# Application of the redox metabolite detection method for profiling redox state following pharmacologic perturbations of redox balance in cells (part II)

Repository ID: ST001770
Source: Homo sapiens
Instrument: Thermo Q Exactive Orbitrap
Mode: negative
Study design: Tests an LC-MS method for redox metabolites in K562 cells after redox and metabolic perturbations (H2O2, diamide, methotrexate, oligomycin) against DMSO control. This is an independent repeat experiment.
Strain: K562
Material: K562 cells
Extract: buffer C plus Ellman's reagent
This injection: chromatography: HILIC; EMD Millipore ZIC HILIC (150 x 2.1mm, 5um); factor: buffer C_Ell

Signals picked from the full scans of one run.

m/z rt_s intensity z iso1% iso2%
328.990 715 6.6e4 - - -
143.108 717 7.3e5 - - -
261.073 717 5.2e5 1 14 -
186.965 717 2.3e5 - - -
273.002 717 1.2e5 - - -
313.005 717 8.5e4 - - -
89.991 717 8.5e4 - - -
219.969 717 5.9e4 - - -
275.018 718 7.7e5 1 6 -
91.022 719 9.3e5 - - -
282.953 719 5.2e5 - - -
264.943 719 4.8e5 - - -
247.057 719 2.7e5 1 9 -
504.945 719 1.9e5 1 23 -
229.047 719 1.4e5 - - -
493.948 719 1.2e5 2 35 -
496.989 719 9.7e4 - - -
370.970 719 8.7e4 - - -
176.927 719 8.5e4 - - -
338.005 719 7.6e4 - - -
372.986 720 3.5e5 1 9 -
306.998 720 2.3e5 - - -
520.908 720 2.1e5 - - -
272.992 721 4.5e5 1 8 -
194.937 721 3.1e5 - - -
138.971 721 2.8e5 - - -
304.982 721 2.0e5 - - -
492.933 721 1.9e5 - - -
216.919 721 1.8e5 - - -
204.999 721 1.6e5 - - -
526.911 721 8.2e4 1 22 22
302.967 721 6.1e4 - - -
404.000 723 1.2e5 - - -
251.962 724 1.0e6 - - -
78.959 724 6.7e5 - - -
602.912 724 6.3e5 1 8 -
484.966 724 4.9e5 - - -
618.878 724 1.9e5 - - -
722.865 724 1.7e5 - - -
174.938 724 1.5e5 - - -
111.020 724 1.4e5 - - -
112.988 724 1.2e5 - - -
359.990 724 9.0e4 - - -
604.896 724 8.9e4 - - -
442.018 725 4.3e5 1 11 -
268.997 725 2.2e5 - - -
94.981 726 1.0e6 - - -
91.022 726 9.5e5 - - -
138.971 726 7.3e5 - - -
118.942 726 5.4e5 - - -
115.077 726 4.9e5 - - -
176.917 726 4.5e5 - - -
323.029 726 3.6e5 1 13 -
336.859 726 3.4e5 - - -
96.957 726 2.6e5 - - -
966.937 726 2.5e5 - - -
218.905 726 1.7e5 - - -
330.842 726 1.7e5 - - -
580.930 726 1.6e5 1 21 -
700.881 726 1.5e5 - - -
252.960 726 1.5e5 - - -
988.916 726 1.4e5 - - -
152.918 726 1.2e5 - - -
158.925 726 1.1e5 - - -
716.849 726 9.6e4 - - -
539.984 726 9.1e4 1 17 -
500.963 726 7.2e4 - - -
820.826 726 7.2e4 - - -
482.990 726 7.1e4 - - -
300.946 726 6.6e4 - - -
232.884 726 6.1e4 - - -
232.875 726 5.9e4 - - -
290.968 727 3.6e5 1 6 -
456.808 727 7.2e4 - - -
485.969 727 6.4e4 - - -
522.942 727 6.1e4 1 11 -
195.927 728 4.2e5 - - -
97.959 728 2.1e5 - - -
252.463 728 2.0e5 - - -
388.936 728 1.5e5 - - -
392.904 728 1.4e5 - - -
314.877 728 1.0e5 - - -
177.092 728 1.0e5 - - -
603.900 728 9.5e4 - - -
85.030 730 4.2e5 - - -
415.956 730 2.1e5 1 9 -
88.040 730 6.7e4 - - -
676.860 730 6.5e4 - - -
942.911 730 6.1e4 - - -
436.957 732 8.0e5 1 9 -
168.991 732 4.0e5 - - -
556.908 732 2.7e5 1 8 8
294.994 732 9.1e4 - - -
822.962 732 8.2e4 - - -
391.034 732 6.1e4 - - -
288.987 735 7.1e5 1 8 -
458.938 735 4.5e5 1 7 -
186.005 735 2.3e5 - - -
191.010 735 1.7e5 - - -
191.028 735 1.5e5 - - -
